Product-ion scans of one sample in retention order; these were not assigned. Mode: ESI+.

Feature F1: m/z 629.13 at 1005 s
[505.465, 100],[335.385, 40],[610.434, 33],[584.469, 33],[506.540, 22],[568.417, 16],[609.734, 15],[600.170, 14],[445.487, 13],[569.437, 13],[529.635, 12],[311.678, 12],[347.192, 12],[283.277, 11],[570.291, 11],[555.684, 10],[585.597, 10],[436.170, 9],[387.355, 9],[376.180, 9],[444.350, 9],[583.527, 9]

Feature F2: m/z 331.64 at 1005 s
[205.948, 100],[207.118, 32],[261.245, 26],[147.990, 12],[273.145, 8],[312.176, 7],[136.000, 7],[149.125, 6],[304.169, 6],[164.054, 4],[273.926, 4],[160.052, 4],[287.198, 4],[271.237, 4],[281.128, 3],[312.842, 3],[300.305, 3]

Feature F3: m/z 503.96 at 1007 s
[444.377, 100],[445.321, 86],[430.058, 79],[446.225, 48],[371.172, 43],[429.091, 39],[459.218, 36],[471.292, 33],[485.521, 30],[443.444, 29],[379.433, 26],[460.334, 23],[333.273, 22],[461.441, 22],[486.398, 20],[447.341, 19],[458.157, 16],[372.023, 16],[415.108, 14],[426.348, 13],[431.122, 13],[275.910, 12]

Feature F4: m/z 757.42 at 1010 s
[697.450, 100],[698.541, 32],[573.507, 14],[574.583, 6],[713.398, 5],[551.622, 4]

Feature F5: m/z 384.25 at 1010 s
[324.355, 100],[322.386, 14],[325.341, 13],[365.350, 11],[295.092, 8],[367.115, 8],[308.229, 5],[279.855, 5],[144.110, 4],[285.162, 3],[323.231, 3],[352.324, 3],[326.362, 3],[193.104, 3]

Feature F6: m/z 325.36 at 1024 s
[308.024, 100],[307.045, 82],[214.072, 54],[180.827, 37],[306.270, 31],[281.106, 30],[282.076, 23],[265.291, 21],[192.066, 17],[142.903, 14],[184.944, 14],[196.842, 13],[264.252, 12],[232.954, 12],[236.914, 11],[181.924, 10],[229.909, 10],[215.004, 8],[224.178, 8],[104.068, 7],[279.179, 7],[267.131, 6]

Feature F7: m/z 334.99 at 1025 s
[215.173, 100],[275.055, 56],[207.056, 45],[316.144, 36],[219.025, 33],[244.099, 27],[318.184, 26],[209.044, 23],[188.067, 23],[304.170, 21],[223.131, 20],[208.073, 20],[289.066, 19],[317.056, 18],[291.157, 18],[202.043, 17],[165.997, 17],[305.912, 16],[216.133, 15],[229.883, 14],[273.919, 14],[292.122, 14]

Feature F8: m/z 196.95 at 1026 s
[151.966, 100],[152.985, 29],[123.058, 28],[180.224, 12],[137.039, 12],[97.049, 10],[95.891, 8],[128.147, 7],[113.843, 7],[179.207, 6],[125.980, 6],[137.981, 5],[169.194, 3],[166.059, 3]

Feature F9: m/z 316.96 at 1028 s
[170.052, 100],[165.010, 82],[299.112, 50],[298.206, 30],[203.033, 29],[273.104, 21],[228.130, 20],[271.047, 19],[191.106, 18],[272.057, 18],[258.224, 16],[259.018, 15],[176.174, 14],[186.121, 14],[300.223, 13],[276.124, 12],[180.196, 11],[181.088, 10],[255.058, 10],[198.154, 10],[288.306, 10],[257.251, 9]

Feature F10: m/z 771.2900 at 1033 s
[712.463, 100],[711.605, 44],[588.549, 12],[587.718, 7],[647.490, 5]

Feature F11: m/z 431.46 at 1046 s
[402.150, 100],[403.192, 18],[326.241, 14],[305.189, 9],[358.310, 4],[404.172, 4]

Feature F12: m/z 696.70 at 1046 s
[571.484, 100],[573.530, 88],[572.511, 43],[637.289, 29],[638.356, 19],[549.780, 16],[551.658, 16],[549.039, 12],[550.976, 11],[679.236, 10],[415.396, 10],[677.325, 9],[635.302, 8],[636.124, 8],[678.395, 8],[651.252, 8],[652.449, 7],[585.020, 7],[668.356, 7],[583.973, 7],[650.158, 7],[413.329, 6]

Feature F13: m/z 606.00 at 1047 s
[547.085, 100],[587.110, 70],[560.251, 64],[588.053, 47],[546.110, 46],[545.220, 40],[493.113, 40],[563.068, 30],[561.277, 29],[224.048, 28],[531.037, 26],[430.031, 25],[479.212, 24],[423.032, 23],[548.179, 22],[414.164, 22],[549.212, 21],[437.211, 21],[533.032, 18],[494.089, 18],[487.256, 18],[537.136, 17]

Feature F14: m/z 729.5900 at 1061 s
[700.272, 100],[654.332, 34],[701.271, 23],[624.292, 21],[669.405, 21],[656.373, 17],[610.337, 11],[655.305, 10],[670.542, 9],[699.515, 8],[556.297, 7],[653.309, 6],[373.136, 6],[305.204, 6],[608.211, 6],[564.351, 6],[431.424, 5],[625.286, 5],[374.165, 5],[714.292, 4],[603.586, 4],[623.206, 4]

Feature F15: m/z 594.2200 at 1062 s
[561.333, 100],[575.589, 50],[550.339, 45],[535.569, 34],[329.343, 27],[549.423, 26],[534.546, 24],[576.542, 24],[551.265, 24],[491.499, 22],[509.395, 21],[469.323, 19],[391.250, 19],[547.228, 19],[520.439, 19],[300.078, 15],[481.396, 15],[343.166, 15],[449.329, 14],[577.384, 13],[387.289, 13],[463.310, 13]

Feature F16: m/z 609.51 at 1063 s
[590.864, 100],[565.402, 61],[548.943, 49],[550.506, 46],[577.343, 36],[580.052, 32],[505.253, 30],[562.351, 26],[581.324, 25],[509.258, 23],[592.441, 23],[370.306, 23],[564.788, 22],[589.840, 22],[551.435, 22],[480.386, 19],[388.836, 19],[508.504, 19],[549.647, 19],[552.394, 19],[536.044, 19],[534.946, 18]

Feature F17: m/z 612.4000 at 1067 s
[330.206, 100],[305.273, 56],[430.145, 37],[553.179, 33],[594.192, 23],[593.455, 17],[595.350, 16],[489.422, 14],[329.393, 13],[551.416, 12],[356.181, 11],[355.119, 9],[566.355, 9],[584.183, 9],[537.385, 9],[579.542, 9],[357.162, 8],[580.663, 8],[465.180, 8],[565.274, 8],[567.277, 7],[419.998, 7]

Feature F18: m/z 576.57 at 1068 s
[544.408, 100],[533.314, 94],[502.267, 81],[557.605, 70],[517.306, 62],[545.401, 50],[543.532, 48],[515.495, 42],[559.413, 37],[326.319, 33],[516.373, 29],[531.225, 27],[518.520, 27],[445.340, 26],[529.335, 25],[487.514, 21],[530.219, 20],[558.695, 19],[305.205, 18],[419.308, 17],[549.127, 15],[489.364, 15]

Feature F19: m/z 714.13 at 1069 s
[431.274, 100],[655.495, 73],[430.133, 59],[653.342, 42],[695.575, 34],[588.469, 30],[405.246, 27],[602.411, 26],[654.245, 25],[685.028, 25],[589.497, 24],[283.333, 22],[531.518, 19],[656.963, 18],[680.202, 17],[666.404, 16],[696.666, 16],[587.491, 15],[347.260, 15],[596.174, 15],[305.171, 15],[694.917, 15]

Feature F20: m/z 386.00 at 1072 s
[350.121, 100],[324.336, 73],[322.070, 44],[368.062, 20],[358.187, 13],[321.079, 10],[359.229, 8],[325.290, 5],[353.175, 5],[327.247, 4],[294.151, 4],[367.398, 4],[339.042, 4],[369.048, 4],[340.176, 3],[349.004, 3]

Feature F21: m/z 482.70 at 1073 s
[463.535, 100],[449.362, 65],[421.507, 50],[437.396, 42],[340.012, 38],[464.386, 33],[424.399, 31],[451.192, 25],[378.370, 24],[450.308, 21],[213.164, 20],[379.063, 20],[439.829, 19],[425.390, 19],[423.489, 18],[465.016, 18],[453.509, 16],[367.449, 15],[311.100, 15],[406.361, 14],[438.414, 14],[377.260, 14]

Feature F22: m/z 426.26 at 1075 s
[408.063, 100],[362.095, 24],[409.076, 15],[378.189, 15],[380.185, 14],[376.120, 13],[334.114, 5],[363.145, 4]

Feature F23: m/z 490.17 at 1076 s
[431.308, 100],[471.405, 66],[307.262, 54],[472.262, 50],[305.208, 43],[457.342, 34],[306.203, 26],[473.464, 21],[401.209, 18],[432.467, 18],[461.318, 17],[391.075, 16],[343.056, 16],[445.428, 14],[443.390, 13],[308.290, 13],[444.143, 13],[430.345, 12],[364.275, 11],[444.768, 11],[392.355, 10],[459.441, 10]

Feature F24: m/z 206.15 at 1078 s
[146.970, 100],[179.037, 20],[177.025, 11],[140.018, 10],[186.983, 7],[85.879, 7],[188.160, 4],[84.870, 3]

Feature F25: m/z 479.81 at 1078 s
[305.078, 100],[447.404, 38],[461.410, 27],[451.265, 22],[462.412, 20],[405.264, 19],[448.414, 13],[419.164, 12],[421.424, 12],[408.502, 11],[404.370, 10],[333.119, 10],[434.345, 9],[289.310, 9],[423.694, 8],[433.265, 8],[197.167, 8],[379.441, 8],[351.315, 8],[435.142, 8],[359.441, 7],[208.059, 6]

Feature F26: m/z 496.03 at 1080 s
[479.472, 100],[269.240, 86],[310.299, 85],[478.310, 83],[435.210, 75],[271.282, 70],[439.211, 65],[462.800, 65],[465.497, 57],[199.022, 43],[428.761, 41],[467.669, 39],[217.137, 39],[270.286, 38],[443.362, 37],[406.043, 36],[175.079, 36],[381.929, 36],[367.103, 36],[379.269, 34],[259.115, 34],[397.390, 33]

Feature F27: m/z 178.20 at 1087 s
[149.026, 100],[121.062, 83],[135.101, 34],[95.030, 31],[107.013, 30],[88.985, 30],[159.027, 27],[150.012, 19],[80.965, 16],[122.021, 14],[136.176, 9],[89.984, 8],[160.102, 7],[109.055, 6],[131.147, 5],[92.943, 4],[96.101, 4],[161.047, 3],[132.950, 3],[61.021, 3]

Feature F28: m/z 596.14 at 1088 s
[356.091, 100],[357.166, 75],[578.490, 59],[567.057, 56],[520.191, 55],[276.984, 52],[579.349, 52],[569.290, 47],[550.344, 45],[527.495, 44],[541.366, 44],[568.145, 39],[577.303, 36],[358.152, 36],[444.118, 30],[371.762, 26],[471.195, 25],[353.249, 24],[261.322, 24],[529.431, 22],[492.310, 20],[565.136, 19]

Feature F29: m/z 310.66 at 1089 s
[293.362, 100],[255.104, 43],[141.081, 31],[292.687, 21],[223.217, 21],[165.183, 17],[275.230, 16],[157.132, 14],[265.279, 11],[110.883, 9],[167.201, 8],[237.170, 7],[264.042, 5],[226.229, 4]

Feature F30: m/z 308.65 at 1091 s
[262.161, 100],[280.321, 85],[291.225, 81],[251.300, 32],[269.913, 27],[165.174, 24],[262.917, 20],[137.145, 19],[234.100, 18],[222.203, 16],[155.113, 15],[227.240, 14],[123.138, 13],[202.849, 13],[232.732, 11],[163.926, 11],[211.183, 9],[272.324, 8],[236.203, 8],[234.737, 7],[137.952, 6],[218.253, 6]

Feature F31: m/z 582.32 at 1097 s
[523.277, 100],[564.190, 45],[537.477, 28],[522.124, 22],[524.337, 20],[535.225, 19],[509.288, 17],[406.499, 14],[467.139, 14],[565.988, 12],[329.007, 11],[469.392, 11],[495.768, 10],[301.257, 10],[470.423, 10],[455.995, 9],[344.173, 9],[559.875, 9],[379.237, 9],[431.497, 9],[218.176, 8],[506.907, 8]

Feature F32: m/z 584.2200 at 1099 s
[551.369, 100],[345.257, 78],[386.324, 77],[511.485, 67],[539.252, 66],[557.376, 59],[525.223, 58],[510.716, 53],[495.403, 52],[567.471, 49],[527.427, 49],[305.183, 47],[458.391, 44],[555.239, 40],[552.471, 40],[541.283, 40],[546.440, 39],[524.243, 39],[467.232, 35],[451.307, 34],[523.260, 34],[565.610, 32]

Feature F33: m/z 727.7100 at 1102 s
[699.288, 100],[653.265, 41],[700.280, 26],[623.243, 26],[655.311, 16],[433.204, 12],[654.280, 11],[373.240, 11],[609.294, 10],[430.227, 8],[555.196, 8],[607.241, 8],[509.257, 8],[563.313, 7],[305.236, 7],[477.296, 7],[624.276, 6],[602.271, 6],[308.277, 5],[656.285, 4],[667.466, 4],[637.308, 4]

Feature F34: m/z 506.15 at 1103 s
[447.392, 100],[487.398, 71],[443.427, 52],[488.570, 52],[473.488, 50],[421.326, 48],[381.174, 46],[334.357, 41],[462.421, 39],[433.269, 39],[489.300, 35],[461.393, 32],[448.476, 32],[449.524, 29],[417.436, 25],[365.381, 25],[477.379, 25],[387.356, 24],[472.851, 24],[460.546, 22],[305.325, 22],[372.364, 22]

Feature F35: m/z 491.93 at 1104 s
[473.310, 100],[433.358, 45],[459.281, 27],[431.276, 23],[474.320, 21],[417.202, 17],[381.324, 15],[463.321, 14],[445.396, 13],[475.256, 12],[432.235, 11],[461.284, 11],[366.309, 10],[243.207, 9],[305.150, 8],[419.244, 7],[464.255, 7],[335.300, 6],[421.268, 6],[345.289, 6],[308.161, 5],[469.046, 5]

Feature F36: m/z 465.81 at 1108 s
[446.544, 100],[448.263, 91],[447.280, 90],[433.139, 89],[434.521, 72],[405.833, 53],[449.290, 51],[439.351, 47],[404.961, 47],[390.358, 45],[419.337, 40],[407.051, 36],[335.893, 35],[394.080, 33],[395.140, 33],[270.303, 32],[408.356, 31],[338.259, 30],[401.192, 30],[365.044, 29],[347.104, 29],[421.163, 29]

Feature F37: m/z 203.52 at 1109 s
[185.231, 100],[147.177, 57],[157.157, 55],[143.074, 43],[159.034, 37],[161.038, 36],[131.043, 35],[162.186, 27],[133.125, 25],[170.173, 25],[76.930, 20],[171.091, 19],[187.140, 16],[85.089, 14],[119.949, 13],[144.010, 11],[80.996, 11],[158.076, 10],[132.154, 9],[90.885, 8],[174.940, 6],[91.971, 6]

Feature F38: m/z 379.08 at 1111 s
[361.267, 100],[320.327, 99],[333.278, 95],[332.232, 82],[276.142, 77],[304.001, 67],[350.288, 64],[305.158, 54],[348.158, 49],[140.131, 49],[306.262, 46],[351.329, 45],[261.835, 39],[230.059, 37],[348.954, 35],[293.295, 30],[134.006, 29],[360.326, 28],[237.178, 25],[208.082, 25],[321.272, 25],[291.272, 25]

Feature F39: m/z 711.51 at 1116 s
[683.392, 100],[682.441, 50],[473.344, 45],[679.275, 36],[652.306, 29],[693.589, 28],[681.717, 25],[651.609, 25],[665.400, 25],[678.406, 24],[684.302, 20],[666.651, 20],[586.519, 18],[653.478, 17],[680.335, 16],[691.979, 15],[585.062, 13],[667.612, 12],[638.289, 12],[598.503, 11],[650.830, 11],[664.330, 10]

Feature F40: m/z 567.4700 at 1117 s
[517.348, 100],[549.447, 65],[507.570, 65],[539.386, 60],[518.174, 59],[463.324, 53],[540.166, 47],[535.254, 45],[509.260, 41],[345.133, 39],[508.407, 36],[454.752, 33],[495.549, 30],[478.423, 28],[420.283, 27],[489.950, 26],[536.362, 26],[206.245, 25],[465.500, 24],[494.055, 23],[377.195, 22],[476.503, 22]

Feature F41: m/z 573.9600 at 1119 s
[528.292, 100],[545.286, 42],[515.412, 29],[555.584, 26],[462.190, 22],[529.185, 22],[499.303, 18],[546.280, 18],[463.301, 17],[527.342, 16],[453.462, 16],[448.323, 15],[556.460, 15],[505.302, 15],[501.189, 14],[479.209, 14],[433.811, 13],[554.832, 12],[541.392, 12],[414.319, 11],[544.441, 11],[513.412, 11]

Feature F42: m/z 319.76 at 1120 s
[291.187, 100],[292.049, 87],[244.966, 69],[276.213, 38],[274.214, 33],[248.069, 33],[217.141, 32],[246.272, 29],[302.156, 29],[275.124, 20],[149.052, 19],[201.185, 17],[195.198, 16],[224.195, 15],[277.060, 14],[288.149, 13],[247.136, 13],[273.301, 12],[310.106, 9],[172.942, 8],[186.861, 8],[262.236, 7]

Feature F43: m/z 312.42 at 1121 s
[280.110, 100],[294.140, 64],[269.244, 55],[268.102, 51],[266.197, 42],[253.230, 41],[222.195, 40],[208.170, 37],[293.203, 28],[295.172, 28],[240.079, 27],[279.129, 24],[284.128, 21],[234.146, 21],[238.232, 20],[267.180, 19],[283.099, 14],[223.222, 14],[199.966, 13],[143.007, 12],[251.216, 11],[241.136, 11]

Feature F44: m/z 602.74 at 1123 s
[574.228, 100],[528.205, 78],[498.301, 59],[530.273, 30],[575.201, 27],[477.224, 22],[430.247, 20],[484.377, 19],[529.261, 18],[482.296, 18],[384.204, 14],[305.209, 12],[499.304, 12],[308.265, 11],[352.237, 11],[512.280, 10],[373.302, 7],[438.192, 6],[531.357, 6],[431.237, 6],[402.239, 5],[483.268, 5]

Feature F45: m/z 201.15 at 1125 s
[184.099, 100],[169.179, 30],[141.009, 26],[183.107, 21],[142.980, 14],[155.096, 12],[82.867, 11],[85.097, 7],[150.101, 6],[107.993, 6],[69.007, 6],[159.031, 5],[125.855, 5],[144.070, 4],[164.205, 4],[110.887, 4],[87.901, 4],[166.005, 3],[160.033, 3]

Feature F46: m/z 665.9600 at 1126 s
[608.389, 100],[647.344, 86],[414.208, 68],[636.319, 65],[413.158, 47],[648.220, 38],[607.562, 32],[552.301, 31],[609.379, 25],[633.392, 25],[592.206, 25],[637.262, 23],[618.066, 21],[371.353, 20],[545.392, 20],[605.462, 20],[638.194, 18],[539.397, 17],[370.187, 16],[620.210, 14],[621.401, 14],[646.625, 13]

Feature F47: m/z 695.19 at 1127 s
[413.278, 100],[305.188, 17],[412.143, 12]

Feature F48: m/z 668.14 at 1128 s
[385.218, 100],[641.202, 39],[305.136, 36],[311.352, 23],[283.337, 17],[544.391, 14],[389.354, 14],[386.287, 12],[595.303, 10],[650.479, 6],[309.335, 6],[419.373, 6],[642.033, 6],[541.933, 6],[388.695, 6],[597.322, 5],[649.332, 5],[543.723, 5],[635.554, 4],[430.379, 4],[301.285, 3],[609.239, 3]

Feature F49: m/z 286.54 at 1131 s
[240.065, 100],[241.069, 17],[269.276, 14],[253.194, 14],[259.230, 10],[215.123, 9],[254.171, 8],[227.022, 7],[173.190, 7],[255.164, 5],[228.224, 4],[243.179, 4],[175.073, 3]

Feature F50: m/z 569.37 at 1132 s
[542.357, 100],[524.406, 51],[399.327, 40],[496.080, 40],[551.244, 39],[509.244, 33],[552.065, 32],[541.310, 31],[525.346, 30],[550.174, 28],[456.170, 23],[510.289, 22],[498.263, 21],[559.711, 17],[427.349, 17],[536.708, 15],[514.340, 14],[533.546, 14],[385.420, 13],[378.104, 13],[522.298, 13],[523.532, 13]

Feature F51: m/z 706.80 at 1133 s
[580.187, 100],[342.153, 96],[467.222, 44],[261.181, 40],[581.231, 38],[343.095, 21],[689.370, 20],[386.098, 17],[423.141, 16],[468.293, 15],[662.361, 13],[582.316, 13],[659.286, 12],[576.339, 11],[455.199, 10],[688.194, 10],[647.547, 9],[678.139, 9],[262.240, 9],[283.258, 8],[646.340, 8],[387.169, 8]

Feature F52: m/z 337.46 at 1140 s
[308.234, 100],[306.218, 40],[223.174, 22],[290.239, 22],[278.133, 12],[319.251, 11],[304.280, 10],[244.163, 9],[277.322, 9],[194.906, 9],[213.205, 8],[262.301, 7],[280.140, 7],[279.055, 7],[224.091, 7],[226.108, 6],[307.181, 6],[180.118, 5],[318.277, 5],[305.250, 5],[203.029, 5],[292.866, 5]

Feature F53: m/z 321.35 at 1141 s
[233.160, 100],[294.230, 69],[272.296, 63],[289.245, 52],[277.171, 52],[120.873, 34],[285.358, 32],[231.249, 30],[214.919, 27],[276.258, 26],[138.968, 24],[248.128, 22],[261.200, 18],[286.205, 18],[205.118, 15],[221.181, 13],[202.037, 12],[222.213, 10],[291.135, 8],[260.100, 7],[263.135, 5]

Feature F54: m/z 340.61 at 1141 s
[322.350, 100],[308.350, 73],[321.371, 69],[325.215, 55],[323.278, 42],[294.190, 30],[222.091, 26],[193.770, 25],[253.129, 25],[281.196, 23],[283.090, 20],[305.359, 19],[131.147, 19],[210.039, 18],[295.312, 17],[312.178, 17],[268.267, 17],[173.130, 15],[209.172, 14],[270.007, 14],[203.198, 14],[300.318, 14]

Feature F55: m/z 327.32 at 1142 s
[309.076, 100],[294.082, 71],[250.975, 27],[215.059, 22],[291.065, 21],[310.205, 18],[295.249, 17],[263.039, 17],[283.107, 14],[264.102, 13],[291.800, 11],[233.184, 11],[174.982, 10],[280.116, 9],[229.129, 6],[252.266, 6],[268.259, 5],[296.117, 4],[266.137, 4],[228.146, 4],[152.084, 4],[171.113, 3]

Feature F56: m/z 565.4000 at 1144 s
[505.430, 100],[294.238, 60],[519.263, 52],[534.362, 48],[336.148, 39],[453.324, 33],[464.158, 33],[451.546, 31],[546.504, 30],[476.132, 27],[521.084, 24],[522.484, 22],[412.212, 21],[309.135, 19],[537.585, 19],[507.466, 17],[533.522, 17],[317.227, 16],[473.345, 16],[312.287, 16],[491.411, 15],[266.253, 15]

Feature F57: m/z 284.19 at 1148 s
[158.109, 100],[237.053, 71],[238.097, 29],[251.125, 26],[255.127, 26],[253.155, 23],[209.167, 17],[159.173, 16],[97.980, 11],[256.157, 9],[125.978, 8],[207.024, 7],[210.199, 7],[265.307, 7],[252.050, 6],[223.003, 6],[153.965, 5]

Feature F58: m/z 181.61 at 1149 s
[163.183, 100],[123.051, 84],[153.068, 50],[134.985, 36],[136.041, 25],[139.049, 25],[121.059, 24],[97.035, 23],[150.116, 22],[83.988, 22],[101.048, 19],[163.957, 16],[149.130, 15],[109.000, 13],[165.041, 13],[125.102, 13],[83.076, 12],[102.951, 12],[119.013, 12],[100.086, 10],[92.971, 10],[144.992, 9]

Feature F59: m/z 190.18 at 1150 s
[173.002, 100],[137.016, 62],[161.135, 47],[147.146, 47],[143.069, 34],[132.980, 28],[148.944, 27],[170.998, 26],[86.076, 24],[162.103, 22],[83.912, 22],[163.059, 19],[131.174, 15],[176.185, 15],[159.804, 14],[108.055, 11],[134.033, 10],[138.120, 9],[158.037, 7],[144.022, 6],[147.897, 4],[103.933, 4]

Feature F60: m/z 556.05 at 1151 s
[527.211, 100],[528.202, 30],[451.217, 13],[529.264, 8],[305.296, 5],[430.296, 4],[483.379, 4],[499.293, 3],[522.878, 3]

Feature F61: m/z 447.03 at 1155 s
[305.204, 100],[163.924, 25],[397.266, 24],[411.211, 17],[430.225, 14],[418.183, 13],[414.087, 12],[389.453, 11],[398.093, 10],[429.327, 9],[412.227, 8],[423.145, 8],[416.329, 7],[419.228, 6],[306.249, 5],[373.164, 5],[420.291, 5],[347.262, 4],[144.171, 4],[209.166, 3],[342.365, 3],[391.333, 3]

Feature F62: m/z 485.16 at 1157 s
[466.697, 100],[373.168, 42],[385.078, 37],[438.412, 27],[350.415, 15],[302.249, 15],[410.398, 14],[468.520, 14],[148.167, 13],[372.446, 11],[274.334, 10],[263.078, 9],[232.919, 9]

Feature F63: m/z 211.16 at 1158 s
[193.154, 100],[149.053, 34],[105.022, 16],[98.996, 11],[123.078, 11],[150.982, 11],[183.161, 10],[137.105, 9],[155.144, 7],[127.052, 6],[119.014, 6],[109.114, 6],[130.148, 6],[139.166, 5],[182.150, 5],[195.063, 5],[132.970, 4],[86.981, 4],[194.152, 4],[169.066, 4],[85.980, 3],[95.046, 3]

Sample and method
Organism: Mus musculus
Instrument: LTQ FT
Material: motor pool tissue section
Data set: mouse embryo tissue section nanoDESI data dependent collection
MassIVE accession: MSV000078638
